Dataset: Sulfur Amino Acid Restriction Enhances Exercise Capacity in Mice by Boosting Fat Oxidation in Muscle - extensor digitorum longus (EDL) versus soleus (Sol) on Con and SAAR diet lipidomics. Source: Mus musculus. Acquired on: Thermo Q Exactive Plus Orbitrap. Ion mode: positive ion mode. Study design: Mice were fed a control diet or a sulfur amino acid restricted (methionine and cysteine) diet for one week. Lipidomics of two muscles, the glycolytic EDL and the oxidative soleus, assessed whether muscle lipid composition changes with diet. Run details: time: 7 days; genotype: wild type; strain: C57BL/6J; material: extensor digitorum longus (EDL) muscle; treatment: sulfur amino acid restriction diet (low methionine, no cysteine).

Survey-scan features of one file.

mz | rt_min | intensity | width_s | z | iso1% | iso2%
397.367 | 14.09 | 6.2e5 | 8 | 1 | 25 | -
753.587 | 14.09 | 4.6e5 | 15 | 1 | 49 | -
642.317 | 14.11 | 6.5e5 | 8 | - | - | -
722.512 | 14.11 | 5.7e5 | 17 | - | - | -
746.512 | 14.11 | 4.2e5 | 19 | 1 | 37 | -
870.599 | 14.11 | 2.7e5 | 14 | 1 | 54 | -
458.102 | 14.13 | 4.6e5 | 11 | 1 | 28 | -
864.552 | 14.15 | 8.0e5 | 11 | 1 | 53 | 21
823.592 | 14.15 | 7.6e5 | 12 | - | - | -
735.205 | 14.15 | 4.9e5 | 14 | 1 | 40 | -
851.684 | 14.15 | 2.8e5 | 10 | - | - | -
761.248 | 14.18 | 4.1e5 | 8 | - | - | -
907.652 | 14.18 | 4.1e5 | 14 | 1 | 68 | -
858.599 | 14.20 | 1.6e6 | 17 | 1 | 57 | 20
649.518 | 14.20 | 9.1e5 | 11 | 1 | 49 | 15
733.932 | 14.20 | 4.2e5 | 12 | - | - | -
812.518 | 14.22 | 1.5e6 | 14 | 1 | 45 | -
812.555 | 14.22 | 8.3e5 | 12 | 1 | 53 | -
757.622 | 14.25 | 7.3e5 | 17 | 1 | 53 | -
674.511 | 14.25 | 5.7e5 | 14 | 1 | 58 | -
631.446 | 14.25 | 4.9e5 | 11 | 1 | 42 | -
788.520 | 14.25 | 3.7e5 | 15 | 1 | 76 | -
762.258 | 14.29 | 5.5e5 | 7 | - | - | -
744.592 | 14.32 | 1.4e6 | 15 | - | - | -
795.597 | 14.32 | 4.0e5 | 12 | - | - | -
878.702 | 14.32 | 4.0e5 | 15 | - | - | -
429.372 | 14.34 | 2.4e6 | 18 | 1 | 26 | -
759.918 | 14.34 | 1.4e6 | 10 | 1 | 51 | 13
733.622 | 14.36 | 1.0e6 | 14 | 1 | 52 | -
771.573 | 14.36 | 6.1e5 | 8 | 2 | 120 | -
818.636 | 14.36 | 4.4e5 | 18 | 1 | 47 | -
760.825 | 14.36 | 2.9e5 | 10 | 1 | 43 | -
794.595 | 14.38 | 2.0e6 | 12 | - | - | -
798.540 | 14.38 | 6.1e5 | 17 | 1 | 53 | -
586.438 | 14.38 | 6.1e5 | 11 | 1 | 36 | -
846.598 | 14.38 | 6.0e5 | 17 | 1 | 60 | -
761.264 | 14.41 | 7.4e5 | 11 | 1 | 45 | -
692.522 | 14.41 | 7.3e5 | 12 | 1 | 42 | 7
877.699 | 14.41 | 6.5e5 | 17 | - | - | -
816.553 | 14.43 | 2.2e6 | 12 | 1 | 53 | -
